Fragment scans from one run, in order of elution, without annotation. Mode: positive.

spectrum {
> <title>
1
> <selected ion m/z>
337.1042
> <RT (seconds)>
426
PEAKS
(337.1078 100)
(335.1219 26)
(330.9279 14)
(213.9190 10)
(324.9406 10)
(319.1304 9)
(141.0223 9)
(223.1125 9)
(300.8914 8)
(334.9867 8)
(309.9151 8)
(110.9729 6)
(310.9280 6)
(312.1306 6)
}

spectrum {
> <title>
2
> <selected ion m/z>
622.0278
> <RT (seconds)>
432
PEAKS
(622.0318 100)
(220.1261 11)
(578.7081 11)
(513.1865 10)
(562.7717 10)
(379.8163 8)
(422.1424 8)
(308.9025 8)
(484.8140 8)
(525.5133 7)
(585.7538 7)
(553.6780 7)
(395.8466 7)
(451.7726 7)
}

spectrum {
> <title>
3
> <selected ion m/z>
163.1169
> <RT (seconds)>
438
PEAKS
(163.1183 100)
(149.1041 12)
(141.0858 10)
(134.1011 8)
(102.0968 7)
(133.0738 5)
(122.0966 5)
(133.9803 5)
(117.9802 4)
(149.0820 4)
(148.0993 4)
(148.0728 4)
(161.0981 4)
(144.9891 4)
}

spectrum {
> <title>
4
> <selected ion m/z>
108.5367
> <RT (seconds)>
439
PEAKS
(87.0051 100)
(95.0138 67)
(96.0114 56)
}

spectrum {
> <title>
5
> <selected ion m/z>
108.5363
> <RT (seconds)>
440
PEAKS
(98.5119 100)
(97.5151 21)
(86.0089 10)
(87.0046 8)
}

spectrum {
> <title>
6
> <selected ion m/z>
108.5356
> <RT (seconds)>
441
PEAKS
(87.0039 100)
(96.0084 35)
(90.9471 31)
(78.0003 27)
}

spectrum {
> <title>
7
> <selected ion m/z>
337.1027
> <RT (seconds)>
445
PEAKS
(337.1045 100)
(269.9213 26)
(148.9513 23)
(322.1179 17)
(167.1032 13)
(303.9065 13)
(194.9079 13)
(321.8967 13)
(318.8789 12)
(177.0356 11)
(259.0995 11)
(308.9051 11)
(134.9935 11)
(282.9793 11)
}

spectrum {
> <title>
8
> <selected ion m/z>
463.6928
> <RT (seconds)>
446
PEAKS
(463.6917 100)
(130.0486 33)
(84.0445 17)
(455.1738 14)
(335.2571 13)
(459.2186 11)
(399.1687 11)
(177.0357 10)
(252.0964 8)
(426.1743 8)
(425.0121 8)
(425.1107 8)
(399.6727 7)
(461.2157 7)
}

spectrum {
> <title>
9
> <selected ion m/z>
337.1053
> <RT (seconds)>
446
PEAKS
(337.1039 100)
(261.8800 15)
(322.2054 15)
(247.9876 13)
(308.9207 12)
(305.1711 12)
(320.9155 12)
(326.9210 12)
(95.0484 11)
(272.8827 11)
(290.8949 11)
(261.9247 11)
(264.1561 10)
(306.8773 10)
}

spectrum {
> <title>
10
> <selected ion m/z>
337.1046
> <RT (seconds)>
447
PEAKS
(337.1028 100)
(259.0912 20)
(292.9104 17)
(269.8529 15)
(312.9161 15)
(314.9216 14)
(136.0038 13)
(302.8997 12)
(322.3454 11)
(123.0334 10)
(191.9406 10)
(247.1234 10)
(268.8915 9)
(331.9265 9)
}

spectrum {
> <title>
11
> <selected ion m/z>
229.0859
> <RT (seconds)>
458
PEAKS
(229.0852 100)
(175.0405 11)
(173.0607 6)
(181.9508 6)
(187.0359 5)
(187.9952 4)
(200.9004 4)
(184.0721 4)
(159.0460 4)
(207.1186 4)
(153.0147 3)
(204.9658 3)
(163.9404 3)
(184.9641 3)
}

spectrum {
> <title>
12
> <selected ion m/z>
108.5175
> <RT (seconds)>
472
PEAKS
(98.5113 100)
(96.0113 27)
(108.5211 10)
(87.0070 6)
(95.5246 5)
}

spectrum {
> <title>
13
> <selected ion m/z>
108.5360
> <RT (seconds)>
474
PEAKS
(87.0030 100)
(96.0093 61)
(98.0125 28)
}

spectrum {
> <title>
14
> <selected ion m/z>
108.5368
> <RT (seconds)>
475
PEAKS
(98.5118 100)
(96.0090 27)
(89.5078 16)
(100.5199 9)
(99.9018 8)
(100.1955 7)
(96.9494 6)
}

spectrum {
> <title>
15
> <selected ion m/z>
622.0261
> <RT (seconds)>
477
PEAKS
(622.0275 100)
(480.8107 13)
(486.8552 12)
(420.1147 11)
(493.1294 10)
(455.9762 9)
(351.9580 9)
(400.8572 8)
(263.9379 8)
(399.3539 8)
(472.4359 8)
(380.8582 7)
(389.8689 7)
(390.1826 7)
}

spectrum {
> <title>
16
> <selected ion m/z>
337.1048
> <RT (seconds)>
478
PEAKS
(98.9815 100)
(243.9913 95)
(295.1921 95)
(335.1644 89)
(232.1365 84)
(303.3616 84)
(314.8689 81)
(325.9848 81)
(330.8925 76)
(294.9149 73)
(216.9313 70)
(273.8981 65)
(311.8773 65)
(252.9125 54)
}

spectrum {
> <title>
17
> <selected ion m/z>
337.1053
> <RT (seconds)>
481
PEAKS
(337.1055 100)
(316.0964 29)
(307.0983 21)
(325.1001 16)
(328.3857 15)
(268.1320 11)
(285.8683 10)
(281.0975 9)
(271.0558 9)
(226.0479 9)
(265.1362 9)
(242.0974 8)
(256.0567 8)
(258.9836 8)
}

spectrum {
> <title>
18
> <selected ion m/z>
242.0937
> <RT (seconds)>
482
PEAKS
(219.0774 100)
(210.0704 60)
(201.0645 24)
(218.0631 23)
(189.0547 16)
(182.0444 13)
(220.0311 13)
(233.0888 11)
(195.0551 11)
(183.0613 10)
(195.0795 9)
(224.0703 9)
(182.0708 8)
(215.1091 8)
}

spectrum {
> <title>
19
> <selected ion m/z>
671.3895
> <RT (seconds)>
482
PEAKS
(349.1406 100)
(345.2389 22)
(350.1445 11)
(346.2428 6)
(243.1717 4)
(349.0887 3)
(81.0304 3)
(327.1552 3)
(244.1778 2)
(203.1816 2)
(485.1829 2)
(364.1509 2)
(509.2200 2)
(390.1700 1)
}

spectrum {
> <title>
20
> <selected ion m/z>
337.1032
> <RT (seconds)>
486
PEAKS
(337.1049 100)
(291.9098 12)
(335.1779 11)
(314.3914 9)
(300.9004 9)
(206.8971 8)
(291.8592 8)
(260.9218 8)
(232.9340 7)
(196.0605 7)
(125.0486 6)
(272.8886 6)
(301.3400 6)
(268.8753 6)
}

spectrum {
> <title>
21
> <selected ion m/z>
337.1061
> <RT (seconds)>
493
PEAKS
(337.1026 100)
(326.9176 11)
(290.3410 9)
(304.0146 9)
(286.8696 9)
(290.8885 9)
(306.6923 9)
(254.8694 8)
(335.2157 8)
(272.8899 8)
(308.9123 7)
(222.9779 7)
(309.0413 6)
(221.1492 6)
}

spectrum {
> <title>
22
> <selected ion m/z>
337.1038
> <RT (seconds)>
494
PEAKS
(337.1043 100)
(171.1229 15)
(289.1799 15)
(288.8936 13)
(165.0952 12)
(293.9002 12)
(307.1883 12)
(308.0865 11)
(167.9570 11)
(84.0889 10)
(313.0608 9)
(314.9146 9)
(170.9604 8)
(232.9973 8)
}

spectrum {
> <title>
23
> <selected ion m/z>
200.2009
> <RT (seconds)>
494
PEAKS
(200.1979 100)
(176.9669 30)
(161.0789 14)
(192.2354 14)
(81.0714 13)
(98.0992 13)
(193.9918 12)
(148.9589 12)
(185.0425 12)
(116.9360 11)
(157.9969 11)
(125.0018 10)
(157.9610 10)
(175.9739 10)
}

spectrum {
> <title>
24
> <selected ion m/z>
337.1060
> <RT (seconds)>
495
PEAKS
(337.1025 100)
(307.9280 14)
(249.8835 12)
(267.9155 12)
(290.9138 11)
(234.8820 10)
(178.0985 10)
(313.8026 10)
(298.0099 9)
(262.9358 9)
(315.0819 9)
(151.1040 9)
(234.1599 9)
(312.9005 9)
}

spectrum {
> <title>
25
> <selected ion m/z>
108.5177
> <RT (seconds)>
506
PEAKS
(96.0098 100)
(87.0023 54)
(82.9957 43)
(76.0076 41)
}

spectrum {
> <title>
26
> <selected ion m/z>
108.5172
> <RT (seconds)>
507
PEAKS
(98.0133 100)
(96.0099 77)
(100.0249 61)
(95.0119 21)
}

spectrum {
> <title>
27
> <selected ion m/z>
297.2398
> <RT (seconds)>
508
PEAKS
(297.2395 100)
(250.9302 26)
(242.1095 15)
(251.1229 15)
(209.0856 14)
(248.9437 11)
(232.9260 11)
(261.1066 10)
(268.8222 10)
(187.0959 9)
(213.1106 9)
(251.0250 8)
(292.8973 8)
(84.9575 8)
}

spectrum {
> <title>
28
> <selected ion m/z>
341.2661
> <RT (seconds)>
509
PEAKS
(341.2654 100)
(267.9184 13)
(299.8978 8)
(331.1607 8)
(296.9883 8)
(233.1951 7)
(294.8761 7)
(309.8339 7)
(284.9074 7)
(339.0321 7)
(208.9722 6)
(163.0814 6)
(298.9649 6)
(297.3324 5)
}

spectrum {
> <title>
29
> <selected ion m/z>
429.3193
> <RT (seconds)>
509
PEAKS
(429.3178 100)
(172.9933 13)
(376.8855 11)
(350.8566 8)
(363.8447 8)
(121.0722 7)
(350.6720 7)
(259.1062 7)
(314.8409 7)
(362.8716 7)
(374.8676 7)
(403.8333 7)
(410.3628 7)
(256.9726 7)
}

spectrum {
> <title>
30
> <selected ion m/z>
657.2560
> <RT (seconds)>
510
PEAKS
(657.2573 100)
(597.2354 56)
(598.2371 33)
(599.2294 19)
(654.4195 11)
(469.1812 9)
(569.2452 8)
(481.1574 8)
(441.1900 7)
(468.1895 7)
(467.1651 6)
(453.1546 6)
(569.2116 6)
(571.2277 6)
}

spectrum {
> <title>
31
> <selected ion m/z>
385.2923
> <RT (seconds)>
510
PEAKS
(356.2062 100)
(269.1648 85)
(115.9981 82)
(256.8877 82)
(316.9139 82)
(341.9814 82)
(181.1617 80)
(119.0847 74)
(359.6877 74)
(254.1774 72)
(269.9139 72)
(207.1757 69)
(265.0247 67)
(346.1049 67)
}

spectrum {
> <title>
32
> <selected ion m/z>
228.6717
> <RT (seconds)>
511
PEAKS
(207.1449 100)
(175.0387 74)
(214.0612 45)
(214.1597 35)
(186.9523 32)
(163.9753 30)
(193.1229 30)
(105.0315 26)
(204.9619 26)
(205.1954 26)
(187.0360 25)
(154.1131 22)
(166.0840 22)
(155.0532 21)
}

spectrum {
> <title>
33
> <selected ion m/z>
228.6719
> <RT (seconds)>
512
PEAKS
(207.1414 100)
(154.1120 54)
(175.0385 42)
(204.9665 33)
(171.1024 26)
(214.1505 22)
(140.0974 22)
(186.0685 16)
(201.9493 16)
(159.0455 15)
(186.9571 15)
(199.0662 15)
(214.0589 15)
(223.9578 15)
}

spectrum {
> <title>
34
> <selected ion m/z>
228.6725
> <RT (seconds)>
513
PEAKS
(207.1426 100)
(204.9646 50)
(175.0330 36)
(131.0494 21)
(154.1144 20)
(193.1270 17)
(171.0944 15)
(187.0407 14)
(192.9562 14)
(185.1093 13)
(186.9596 12)
(176.0504 11)
(180.0146 11)
(211.0780 11)
}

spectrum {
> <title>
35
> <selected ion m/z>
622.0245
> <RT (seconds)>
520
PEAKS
(622.0264 100)
(518.8605 14)
(459.8290 13)
(561.2927 11)
(289.9421 11)
(167.9618 10)
(426.7835 10)
(337.7071 10)
(477.1672 9)
(477.9832 9)
(619.4268 9)
(493.4582 9)
(445.1626 9)
(592.3690 8)
}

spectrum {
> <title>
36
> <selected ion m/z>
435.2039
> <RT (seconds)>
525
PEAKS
(435.2035 100)
(375.8658 14)
(386.8834 13)
(419.1574 13)
(370.8724 12)
(276.9326 11)
(393.1746 11)
(201.0551 10)
(414.0583 10)
(433.2466 10)
(374.8365 9)
(383.4354 9)
(390.8713 9)
(409.6617 9)
}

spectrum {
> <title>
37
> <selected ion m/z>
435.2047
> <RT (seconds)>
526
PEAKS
(435.2005 100)
(350.3974 19)
(374.8566 16)
(369.8695 16)
(397.8852 15)
(430.3375 13)
(392.0879 12)
(375.8679 12)
(285.0407 11)
(391.8388 11)
(376.8914 10)
(409.3420 9)
(251.0703 9)
(274.0445 9)
}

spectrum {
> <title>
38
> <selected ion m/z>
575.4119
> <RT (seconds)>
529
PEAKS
(575.4133 100)
(535.2692 47)
(447.2140 16)
(471.8049 10)
(535.1132 9)
(393.2040 9)
(536.2626 9)
(468.7692 9)
(279.8153 8)
(494.9615 7)
(448.2219 7)
(468.3323 7)
(359.8842 7)
(495.2423 7)
}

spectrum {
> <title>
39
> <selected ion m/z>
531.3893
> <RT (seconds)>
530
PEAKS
(531.3869 100)
(468.8055 11)
(428.8449 9)
(414.8740 8)
(438.3685 8)
(402.8361 8)
(283.8550 7)
(347.8827 7)
(350.1913 7)
(263.0762 6)
(367.1971 6)
(366.9087 6)
(497.2018 6)
(271.9267 6)
}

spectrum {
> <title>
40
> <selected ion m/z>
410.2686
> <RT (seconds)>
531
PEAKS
(410.2642 100)
(180.0661 34)
(121.0299 26)
(152.1025 23)
(382.8509 22)
(332.0804 19)
(384.8548 19)
(342.3608 18)
(240.9367 17)
(388.8826 16)
(333.2916 15)
(361.3523 15)
(379.8569 15)
(121.0089 15)
}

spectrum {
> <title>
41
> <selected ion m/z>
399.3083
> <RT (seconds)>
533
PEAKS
(399.3073 100)
(287.1717 7)
(284.9368 7)
(299.8639 6)
(332.3997 6)
(359.8671 6)
(160.9868 6)
(185.0064 6)
(381.3357 6)
(313.8727 5)
(337.8600 5)
(229.0770 5)
(375.8764 5)
(315.8618 5)
}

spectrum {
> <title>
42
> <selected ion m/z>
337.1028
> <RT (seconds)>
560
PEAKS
(337.1037 100)
(298.1693 16)
(246.0918 14)
(210.1068 13)
(248.9476 12)
(332.6776 12)
(226.9841 11)
(310.0097 11)
(272.8834 11)
(292.9797 10)
(97.1035 10)
(137.9617 10)
(312.9274 10)
(218.9379 9)
}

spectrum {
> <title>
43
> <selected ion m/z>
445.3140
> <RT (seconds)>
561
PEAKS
(241.2139 100)
(403.1861 44)
(335.1333 11)
(242.2115 9)
(95.0874 8)
(429.3169 6)
(331.2129 6)
(187.1012 6)
(427.3080 6)
(336.1196 5)
(404.1840 5)
(334.1059 5)
(294.0732 4)
(313.1894 3)
}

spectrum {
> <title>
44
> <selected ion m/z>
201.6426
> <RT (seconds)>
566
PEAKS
(188.1317 100)
(190.1345 90)
(179.1323 65)
(105.8787 37)
(188.2428 37)
(170.1314 32)
(191.9312 32)
(181.9276 30)
(178.9534 30)
(180.9743 28)
(187.0545 25)
(187.1308 25)
(199.1465 25)
(178.8318 24)
}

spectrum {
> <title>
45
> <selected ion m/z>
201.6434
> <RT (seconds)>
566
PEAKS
(179.1260 100)
(188.1294 75)
(199.1366 60)
(156.9865 44)
(137.9635 41)
(151.0331 41)
(156.8005 39)
(197.1422 38)
(179.8191 36)
(139.9879 33)
(190.1357 33)
(179.0244 32)
(173.0576 27)
(188.9648 25)
}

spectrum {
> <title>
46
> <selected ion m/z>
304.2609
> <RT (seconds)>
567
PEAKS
(304.2639 100)
(168.0077 16)
(302.3098 14)
(246.9579 10)
(281.9088 9)
(284.8538 9)
(293.1607 9)
(298.9430 9)
(195.0597 9)
(210.0828 9)
(259.2129 9)
(279.2520 9)
(288.9016 9)
(111.0574 8)
}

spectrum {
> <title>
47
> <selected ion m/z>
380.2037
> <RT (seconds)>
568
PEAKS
(380.2042 100)
(299.1190 34)
(313.1410 9)
(263.1047 8)
(330.3964 7)
(186.0128 7)
(257.0742 6)
(281.1074 6)
(338.8577 6)
(340.8928 6)
(335.1725 5)
(366.3108 5)
(378.2964 5)
(149.0161 5)
}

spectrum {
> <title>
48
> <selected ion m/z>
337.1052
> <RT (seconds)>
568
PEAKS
(337.1027 100)
(290.8918 19)
(269.1572 14)
(308.9186 11)
(289.1242 11)
(314.9810 11)
(261.2580 10)
(290.9415 10)
(109.1019 9)
(145.9857 9)
(270.9895 9)
(324.8911 8)
(267.2852 8)
(189.1619 8)
}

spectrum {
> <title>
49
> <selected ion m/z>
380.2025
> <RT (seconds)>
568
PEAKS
(380.2025 100)
(299.1166 38)
(127.0413 11)
(317.1845 11)
(269.9154 10)
(313.1425 8)
(329.9067 8)
(234.7521 8)
(281.1107 8)
(149.0311 7)
(324.9110 7)
(268.8724 7)
(323.0244 7)
(322.3169 6)
}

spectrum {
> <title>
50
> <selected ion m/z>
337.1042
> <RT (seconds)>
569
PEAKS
(337.1076 100)
(289.8867 14)
(327.9138 14)
(140.0677 14)
(315.8758 14)
(259.0910 13)
(218.0643 12)
(158.9263 11)
(322.8817 11)
(173.9456 11)
(213.9631 10)
(158.0109 9)
(207.0833 7)
(312.9114 5)
}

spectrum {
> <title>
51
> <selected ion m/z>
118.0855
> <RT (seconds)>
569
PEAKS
(118.0851 100)
(94.9386 5)
}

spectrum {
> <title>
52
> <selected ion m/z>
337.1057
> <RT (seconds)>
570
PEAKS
(337.1046 100)
(268.8966 12)
(280.8842 11)
(315.8964 11)
(222.0200 11)
(260.9189 11)
(308.9039 9)
(327.9081 9)
(252.9338 8)
(268.9473 8)
(332.2179 8)
(268.9821 7)
(139.0447 7)
(335.2324 6)
}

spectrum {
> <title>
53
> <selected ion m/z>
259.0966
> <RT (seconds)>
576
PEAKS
(259.0992 100)
(189.0524 12)
(243.0686 9)
(232.9342 8)
(248.9413 7)
(227.0644 6)
(182.9702 6)
(163.0432 6)
(252.9474 6)
(247.0916 6)
(217.0583 6)
(160.0607 5)
(191.9395 5)
(201.0497 5)
}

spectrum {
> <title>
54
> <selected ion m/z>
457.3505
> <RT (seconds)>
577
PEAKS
(457.3456 100)
(423.4901 11)
(417.3240 10)
(455.1587 10)
(220.9313 9)
(369.3619 9)
(191.1811 8)
(294.9691 8)
(296.9478 8)
(326.9371 8)
(397.7100 8)
(417.2417 8)
(331.2052 7)
(333.8658 7)
}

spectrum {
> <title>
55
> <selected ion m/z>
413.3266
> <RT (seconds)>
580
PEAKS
(413.3211 100)
(283.8628 14)
(126.8818 11)
(153.0211 9)
(155.0536 8)
(200.9946 8)
(274.1004 8)
(374.2406 8)
(411.3397 8)
(318.8905 7)
(390.9433 7)
(207.1230 7)
(372.9669 7)
(95.0846 7)
}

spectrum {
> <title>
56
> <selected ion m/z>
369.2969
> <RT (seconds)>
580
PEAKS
(369.2985 100)
(345.8633 17)
(230.9440 15)
(316.9946 14)
(349.8975 13)
(345.0464 13)
(367.3848 12)
(322.3575 11)
(255.0872 10)
(311.8554 10)
(202.9518 9)
(331.2955 9)
(343.3552 9)
(356.0762 9)
}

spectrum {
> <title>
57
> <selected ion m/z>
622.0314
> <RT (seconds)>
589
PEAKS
(622.0222 100)
(506.8692 20)
(329.9620 17)
(558.0460 15)
(602.5779 13)
(540.0035 13)
(471.1996 13)
(497.6751 12)
(361.3343 12)
(247.9264 11)
(528.1761 11)
(558.1335 11)
(358.7944 10)
(289.9380 10)
}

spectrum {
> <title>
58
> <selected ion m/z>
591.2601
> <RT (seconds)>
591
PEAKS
(591.2596 100)
(487.2523 21)
(589.2466 10)
(531.2350 9)
(473.2389 7)
(445.2343 5)
(457.2271 5)
(516.7756 5)
(532.2317 4)
(531.0881 4)
(517.2130 4)
(488.2603 3)
(533.2601 3)
(543.9933 3)
}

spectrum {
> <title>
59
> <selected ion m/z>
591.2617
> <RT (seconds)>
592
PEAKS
(591.2634 100)
(487.2452 15)
(473.2326 13)
(589.2414 13)
(531.2405 7)
(429.2048 5)
(474.2393 5)
(485.2331 4)
(446.2382 3)
(488.2561 3)
(532.2429 3)
(368.9085 3)
(438.3055 3)
(460.2176 3)
}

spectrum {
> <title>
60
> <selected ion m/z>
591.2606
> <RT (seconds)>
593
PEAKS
(591.2609 100)
(487.2505 12)
(589.2474 9)
(459.2435 6)
(533.2523 4)
(461.2289 4)
(460.2255 4)
(505.2211 4)
(447.2184 3)
(532.2457 3)
(433.2271 3)
(445.2072 3)
(518.2366 3)
(446.2045 2)
}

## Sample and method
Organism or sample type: Citrus sinensis
Instrument: maXis 4G
Preparation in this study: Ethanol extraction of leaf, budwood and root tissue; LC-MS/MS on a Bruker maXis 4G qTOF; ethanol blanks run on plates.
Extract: ethanol
Dataset: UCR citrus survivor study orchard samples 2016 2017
